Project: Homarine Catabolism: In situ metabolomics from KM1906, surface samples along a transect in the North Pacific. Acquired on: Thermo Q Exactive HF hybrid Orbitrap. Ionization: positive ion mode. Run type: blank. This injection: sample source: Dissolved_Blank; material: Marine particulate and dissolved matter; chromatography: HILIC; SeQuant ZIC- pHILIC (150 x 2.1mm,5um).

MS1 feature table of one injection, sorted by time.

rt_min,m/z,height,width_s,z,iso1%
8.63,211.096,2.1e4,23,-,-
8.63,204.114,2.1e4,18,-,-
8.63,134.071,1.8e4,17,-,-
8.63,208.181,1.8e4,29,-,-
8.63,232.114,1.5e4,17,-,-
8.64,170.100,5.3e4,17,-,-
8.64,120.066,2.6e4,22,-,-
8.64,75.094,2.2e4,187,-,-
8.66,256.059,2.7e4,39,-,-
8.66,227.303,2.0e4,9,-,-
8.66,111.117,1.8e4,15,-,-
8.66,146.081,1.8e4,53,-,-
8.66,153.127,1.6e4,14,-,-
8.66,135.117,1.6e4,7,-,-
8.66,68.050,1.6e4,70,-,-
8.66,280.900,1.5e4,17,-,-
8.66,371.327,1.5e4,5,-,-
8.69,60.058,3.9e4,13,-,-
8.69,168.158,1.9e4,44,-,-
8.69,286.117,1.7e4,11,-,-
8.72,378.862,2.9e4,44,-,-
8.72,139.075,1.7e4,43,-,-
8.74,227.299,1.9e4,10,-,-
8.74,168.123,1.8e4,17,-,-
8.74,202.144,1.6e4,20,-,-
8.74,129.066,1.5e4,19,-,-
8.75,144.927,4.5e4,46,-,-
8.75,438.829,2.0e4,27,-,-
8.75,479.864,1.9e4,6,-,-
8.75,124.039,1.5e4,7,-,-
8.77,338.870,3.4e4,36,-,-
8.77,179.045,2.0e4,20,-,-
8.78,140.035,6.2e4,6,-,-
8.80,127.050,5.2e4,19,-,-
8.80,115.050,2.5e4,18,-,-
8.80,140.037,1.5e4,7,-,-
8.81,300.885,4.5e4,36,-,-
8.81,168.946,2.9e4,38,-,-
8.81,78.956,1.7e4,47,-,-
8.81,206.045,1.7e4,4,-,-
8.81,356.279,1.5e4,18,-,-
8.83,200.071,7.6e4,17,1,17
8.83,240.918,3.2e4,36,-,-
8.83,397.916,2.2e4,34,-,-
8.83,456.883,2.0e4,28,-,-
8.83,164.981,1.6e4,11,-,-
8.85,356.880,7.3e4,40,-,-
8.85,118.050,2.5e4,15,-,-
8.85,384.358,2.3e4,53,-,-
8.85,252.144,1.7e4,20,-,-
8.85,188.027,1.7e4,38,-,-
8.85,141.955,1.5e4,16,-,-
8.85,164.971,1.5e4,43,-,-
8.86,100.040,4.9e4,17,-,-
8.86,246.099,1.5e4,22,-,-
8.88,137.984,2.1e4,22,-,-
8.88,319.054,1.7e4,15,-,-
8.88,473.897,1.6e4,27,-,-
8.89,122.108,5.1e4,5,-,-
8.89,266.100,1.7e4,20,-,-
8.91,138.973,4.0e4,17,-,-
8.91,93.070,2.1e4,18,-,-
8.91,208.133,2.1e4,23,-,-
8.92,183.965,3.9e4,21,-,-
8.92,212.033,3.5e4,90,-,-
8.92,185.117,1.7e4,14,-,-
8.92,196.080,1.6e4,17,-,-
8.94,178.107,2.1e4,23,-,-
8.94,198.149,2.1e4,103,-,-
8.94,166.975,2.0e4,42,-,-
8.94,332.186,1.8e4,8,-,-
8.94,244.264,1.5e4,6,-,-
8.94,318.028,1.5e4,23,-,-
8.94,116.053,1.4e4,19,-,-
8.95,117.139,2.2e4,91,-,-
8.95,357.880,1.9e4,32,-,-
8.95,158.137,1.7e4,13,-,-
8.95,318.939,1.5e4,26,-,-
8.95,266.180,1.5e4,23,-,-
8.95,144.102,1.5e4,11,-,-
8.97,96.056,7.9e4,9,-,-
8.97,235.042,6.5e4,14,-,-
8.97,85.051,5.6e4,12,-,-
8.97,107.061,4.3e4,9,-,-
8.97,127.087,2.5e4,22,-,-
8.97,117.102,2.2e4,131,-,-
8.97,105.070,2.0e4,28,-,-
8.97,101.079,1.9e4,6,-,-
8.97,115.087,1.6e4,14,-,-
8.97,108.045,1.5e4,8,-,-
8.98,97.040,7.8e4,21,-,-
8.98,98.097,7.1e4,142,-,-
8.98,120.056,4.8e4,8,-,-
8.98,85.077,3.8e4,78,-,-
8.98,144.081,3.0e4,15,-,-
8.98,151.097,2.3e4,45,-,-
8.98,106.065,2.3e4,19,-,-
8.98,360.180,2.1e4,48,-,-
8.98,180.102,1.8e4,30,-,-
8.98,212.165,1.5e4,18,-,-
9.00,70.041,2.3e4,20,-,-
9.00,97.051,2.2e4,8,-,-
9.00,113.046,2.2e4,19,-,-
9.00,188.128,1.9e4,47,-,-
9.00,157.097,1.9e4,32,-,-
9.00,155.118,1.9e4,38,-,-
9.00,180.982,1.7e4,14,-,-
9.00,150.128,1.6e4,6,-,-
9.00,286.117,1.5e4,16,-,-
9.00,252.144,1.5e4,5,-,-
9.00,142.996,1.5e4,22,-,-
9.02,84.056,3.6e4,15,-,-
9.02,69.045,3.5e4,13,-,-
9.02,191.128,2.4e4,27,-,-
9.02,130.065,2.1e4,44,-,-
9.02,73.040,2.0e4,12,-,-
9.02,174.112,1.6e4,61,-,-
9.03,77.039,2.9e4,38,-,-
9.03,261.143,1.9e4,28,-,-
9.03,316.285,1.7e4,15,-,-
9.03,198.128,1.5e4,34,-,-
9.05,232.060,2.0e4,33,-,-
9.05,289.248,1.9e4,21,-,-
9.05,87.064,1.8e4,126,-,-
9.05,137.082,1.7e4,22,-,-
9.06,458.846,2.9e4,22,-,-
9.06,227.301,2.3e4,29,-,-
9.06,213.094,2.0e4,17,-,-
9.06,172.039,1.8e4,12,-,-
9.06,156.150,1.7e4,51,-,-
9.08,192.138,1.9e4,5,-,-
9.08,71.050,1.7e4,68,-,-
9.08,205.993,1.5e4,17,-,-
9.08,288.289,1.5e4,10,-,-
9.09,349.994,5.7e4,16,-,-
9.09,516.805,2.0e4,15,-,-
9.09,114.066,1.7e4,38,-,-
9.11,135.044,4.0e4,18,-,-
9.11,96.922,2.8e4,22,-,-
9.11,176.071,2.7e4,11,-,-
9.11,407.953,2.6e4,15,-,-
9.11,213.160,2.4e4,14,-,-
9.11,198.862,2.4e4,16,-,-
9.11,202.180,2.3e4,108,-,-
9.11,294.076,1.8e4,21,-,-
9.11,324.217,1.8e4,12,-,-
9.11,680.480,1.8e4,49,-,-
9.13,76.103,7.0e4,17,-,-
9.13,373.095,6.4e4,13,-,-
9.13,140.903,2.9e4,20,-,-
9.13,196.865,2.8e4,16,-,-
9.13,125.096,2.0e4,64,-,-
9.13,98.060,1.9e4,110,-,-
9.13,256.821,1.9e4,12,-,-
9.13,198.011,1.8e4,20,-,-
9.13,185.117,1.7e4,10,-,-
9.13,284.295,1.6e4,14,-,-
9.14,354.051,7.6e4,232,-,-
9.14,244.060,4.6e4,19,-,-
9.14,124.039,4.4e4,21,-,-
9.14,138.906,4.3e4,19,-,-
9.14,120.096,4.0e4,13,-,-
9.14,351.991,3.6e4,20,-,-
9.14,226.107,3.4e4,32,-,-
9.14,124.112,2.2e4,26,-,-
9.14,285.200,2.1e4,25,-,-
9.14,170.154,2.0e4,21,-,-
9.14,372.089,1.7e4,8,-,-
9.14,138.055,1.6e4,9,-,-
9.14,209.154,1.5e4,20,-,-
9.16,191.111,5.6e4,127,-,-
9.16,418.153,3.4e4,16,-,-
9.16,201.092,3.0e4,13,-,-
9.16,145.097,2.5e4,22,-,-
9.16,289.176,1.9e4,47,-,-
9.16,153.077,1.9e4,80,-,-
9.16,208.154,1.7e4,13,-,-
9.16,230.175,1.7e4,8,-,-
9.16,194.997,1.6e4,12,-,-
9.17,244.118,4.3e4,78,-,-
9.17,167.078,3.4e4,13,-,-
9.17,520.355,2.3e4,12,-,-
9.17,156.984,1.8e4,15,-,-
9.19,113.043,5.2e4,16,-,-
9.19,294.032,5.2e4,20,-,-
9.19,182.081,2.7e4,19,-,-
9.19,136.076,2.6e4,21,-,-
9.19,194.045,2.6e4,18,-,-
9.19,149.035,2.5e4,14,-,-
9.19,140.082,2.2e4,19,-,-
9.19,75.097,2.0e4,15,-,-
9.19,409.950,2.0e4,15,-,-
9.19,332.186,1.8e4,24,-,-
9.19,158.096,1.8e4,36,-,-
9.19,150.091,1.7e4,25,-,-
9.19,232.114,1.6e4,9,-,-
9.19,185.154,1.5e4,21,-,-
9.19,254.824,1.5e4,7,-,-
9.19,229.199,1.4e4,8,-,-
9.20,137.057,2.1e4,7,-,-
9.20,182.027,1.8e4,13,-,-
9.20,130.123,1.8e4,9,-,-
9.20,101.079,1.6e4,11,-,-
9.22,276.895,3.7e4,27,-,-
9.22,456.883,1.8e4,42,-,-
9.22,136.112,1.6e4,38,-,-
9.22,167.045,1.5e4,17,-,-
9.24,179.064,2.0e4,128,-,-
9.24,314.147,1.9e4,103,-,-
9.24,73.085,1.9e4,26,-,-
9.24,165.139,1.8e4,11,-,-
9.24,123.067,1.7e4,47,-,-
9.24,96.033,1.7e4,84,-,-
9.24,340.348,1.6e4,14,-,-
9.25,140.959,7.5e4,47,-,-
9.27,117.066,1.8e4,6,-,-
9.27,158.081,1.5e4,6,-,-
9.27,147.076,1.5e4,8,-,-
9.30,336.862,2.7e4,29,-,-
9.30,414.839,2.4e4,15,-,-
9.30,111.117,2.0e4,64,-,-
9.30,125.082,1.7e4,73,-,-
9.30,106.053,1.7e4,26,-,-
9.30,243.207,1.5e4,23,-,-
9.30,268.060,1.5e4,12,-,-
9.31,156.991,2.6e4,26,-,-
9.31,115.087,1.7e4,40,-,-
9.33,390.964,1.6e4,27,-,-
9.38,109.076,2.3e4,127,-,-
9.39,200.968,2.5e4,62,-,-
9.39,144.066,1.9e4,18,-,-
9.42,115.050,3.3e4,16,-,-
9.42,146.000,2.5e4,15,-,-
9.42,158.081,1.7e4,7,-,-
9.42,142.080,1.6e4,10,-,-
9.42,421.172,1.6e4,14,-,-
9.42,82.066,1.6e4,7,-,-
9.42,242.223,1.5e4,7,-,-
9.42,144.102,1.5e4,17,-,-
9.44,227.299,2.1e4,24,-,-
9.44,343.154,1.9e4,62,-,-
9.44,263.160,1.8e4,15,-,-
9.44,145.985,1.8e4,10,-,-
9.44,133.105,1.7e4,21,-,-
9.45,134.081,2.1e4,21,-,-
9.45,430.024,1.6e4,19,-,-
9.45,318.028,1.5e4,13,-,-
9.47,143.082,2.7e4,25,-,-
9.47,193.134,2.0e4,60,-,-
9.47,222.950,1.7e4,20,-,-
9.47,574.853,1.6e4,24,-,-
9.50,117.139,1.8e4,60,-,-
9.50,140.037,1.6e4,16,-,-
9.52,392.960,2.0e4,62,-,-
9.53,371.327,1.7e4,7,-,-
9.53,97.051,1.5e4,7,-,-
9.55,360.852,1.5e4,8,-,-
9.56,89.060,1.8e4,49,-,-
9.56,165.066,1.7e4,17,-,-
9.58,160.181,1.7e4,7,-,-
9.58,142.086,1.7e4,13,-,-
9.58,202.144,1.6e4,80,-,-
9.58,133.061,1.5e4,23,-,-
9.59,188.027,2.6e4,9,-,-
9.59,154.086,1.7e4,41,-,-
9.59,138.055,1.6e4,20,-,-
9.59,185.154,1.6e4,22,-,-
9.59,289.248,1.6e4,11,-,-
9.59,315.920,1.6e4,10,-,-
9.63,250.051,5.8e4,137,-,-
9.63,247.049,1.9e4,14,-,-
9.63,189.027,1.7e4,11,-,-
9.64,182.048,2.6e4,175,-,-
9.64,166.975,2.0e4,38,-,-
9.64,355.935,1.9e4,21,-,-
9.64,151.097,1.7e4,14,-,-
9.64,227.201,1.7e4,14,-,-
9.64,129.066,1.6e4,9,-,-
9.64,131.162,1.5e4,8,-,-
9.66,151.062,4.3e4,17,-,-
9.66,167.045,3.7e4,13,-,-
9.66,102.055,2.4e4,13,-,-
9.66,203.053,2.2e4,13,-,-
9.66,398.913,1.7e4,27,-,-
9.66,129.077,1.7e4,21,-,-
9.66,166.053,1.5e4,7,-,-
9.66,139.075,1.5e4,16,-,-
9.66,280.163,1.5e4,8,-,-
9.67,210.930,1.8e4,99,-,-
9.67,145.985,1.8e4,21,-,-
9.67,121.101,1.6e4,8,-,-
9.67,129.091,1.5e4,7,-,-
9.69,253.028,2.0e4,21,-,-
9.69,234.134,2.0e4,53,-,-
9.69,212.165,1.6e4,29,-,-
9.74,343.154,1.8e4,55,-,-
9.75,430.024,1.9e4,39,-,-
9.75,123.067,1.7e4,18,-,-
9.77,187.144,4.0e4,18,-,-
9.77,162.112,2.2e4,18,-,-
9.77,153.077,1.6e4,48,-,-
9.77,124.100,1.5e4,9,-,-
9.78,123.117,2.8e4,25,-,-
9.78,153.127,1.5e4,33,-,-
9.80,128.057,5.6e4,19,-,-
9.80,244.060,3.3e4,20,-,-
9.80,266.100,2.3e4,92,-,-
9.80,476.891,1.7e4,24,-,-
9.80,137.082,1.7e4,37,-,-
9.81,60.058,4.8e4,77,-,-
9.81,460.854,1.6e4,10,-,-
9.81,127.112,1.6e4,12,-,-
9.83,135.047,4.9e4,17,-,-
9.83,123.117,2.5e4,6,-,-
9.83,185.117,1.9e4,91,-,-
9.84,196.060,2.4e4,10,-,-
9.84,116.127,1.7e4,33,-,-
9.84,360.150,1.4e4,10,-,-
9.86,456.883,2.0e4,28,-,-
9.86,209.013,1.8e4,12,-,-
9.86,223.035,1.6e4,17,-,-
9.86,226.035,1.6e4,30,-,-
9.86,145.097,1.6e4,38,-,-
9.88,256.059,2.8e4,56,-,-
9.88,129.066,2.1e4,20,-,-
9.88,289.248,1.8e4,5,-,-
9.88,316.955,1.4e4,8,-,-
9.89,114.066,1.9e4,40,-,-
9.89,445.165,1.6e4,22,-,-
9.91,77.039,2.9e4,21,-,-
9.91,178.123,2.8e4,32,-,-
9.91,105.068,1.9e4,126,-,-
9.91,284.295,1.7e4,21,-,-
9.91,381.297,1.6e4,32,-,-
9.91,140.037,1.6e4,9,-,-
9.91,390.964,1.5e4,22,-,-
9.92,164.971,2.0e4,40,-,-
9.92,148.039,1.7e4,8,-,-
9.94,110.060,2.0e4,190,-,-
9.94,147.080,1.8e4,23,-,-
9.94,130.134,1.7e4,12,-,-
9.94,291.068,1.6e4,32,-,-
9.94,124.100,1.5e4,7,-,-
9.95,188.027,1.9e4,52,-,-
9.95,106.053,1.5e4,10,-,-
9.95,186.196,1.5e4,27,-,-
9.97,154.050,5.2e4,12,-,-
9.97,202.180,1.8e4,43,-,-
9.97,92.071,1.7e4,51,-,-
9.98,208.934,3.7e4,125,-,-
9.98,122.071,1.7e4,103,-,-
9.98,160.133,1.6e4,17,-,-
9.98,111.117,1.6e4,13,-,-
9.98,332.185,1.5e4,20,-,-
10.00,146.081,4.3e4,20,-,-
10.00,71.050,1.6e4,10,-,-
10.00,218.139,1.5e4,16,-,-
10.02,234.133,1.9e4,6,-,-
10.02,130.065,1.9e4,41,-,-
10.02,101.079,1.6e4,12,-,-
10.05,275.991,8.1e4,15,-,-
10.05,128.107,1.7e4,21,-,-
10.05,182.027,1.5e4,10,-,-
10.06,360.181,1.8e4,13,-,-
10.06,180.982,1.5e4,9,-,-
10.08,304.899,1.7e4,52,-,-
10.08,291.068,1.7e4,10,-,-
10.08,212.165,1.6e4,16,-,-
10.08,378.905,1.5e4,8,-,-
10.09,262.144,1.5e4,13,-,-
10.11,105.043,7.8e4,154,-,-
10.11,126.053,2.6e4,40,-,-
10.13,274.894,1.9e4,19,-,-
10.13,574.853,1.8e4,38,-,-
10.13,178.035,1.5e4,7,-,-
10.14,212.033,3.5e4,66,-,-
10.14,174.113,1.7e4,13,-,-
10.16,73.085,1.7e4,25,-,-
10.17,316.954,1.8e4,12,-,-
10.17,278.202,1.5e4,16,-,-
10.19,140.034,2.0e4,15,-,-
10.19,160.181,1.7e4,20,-,-
10.21,207.038,3.1e4,15,-,-
10.22,108.045,1.7e4,15,-,-
10.24,96.056,4.5e4,12,-,-
10.24,85.051,4.4e4,14,-,-
10.24,84.056,4.0e4,6,-,-
10.24,123.055,3.0e4,19,-,-
10.24,107.061,2.5e4,6,-,-
10.24,227.301,2.0e4,37,-,-
10.24,105.070,1.9e4,48,-,-
10.24,150.128,1.8e4,17,-,-
10.24,356.279,1.8e4,8,-,-
10.24,136.076,1.7e4,49,-,-
10.25,120.056,3.6e4,15,-,-
10.25,144.081,2.7e4,16,-,-
10.25,185.056,2.6e4,14,-,-
10.25,137.057,2.4e4,12,-,-
10.25,160.982,2.2e4,20,-,-
10.25,73.040,1.8e4,38,-,-
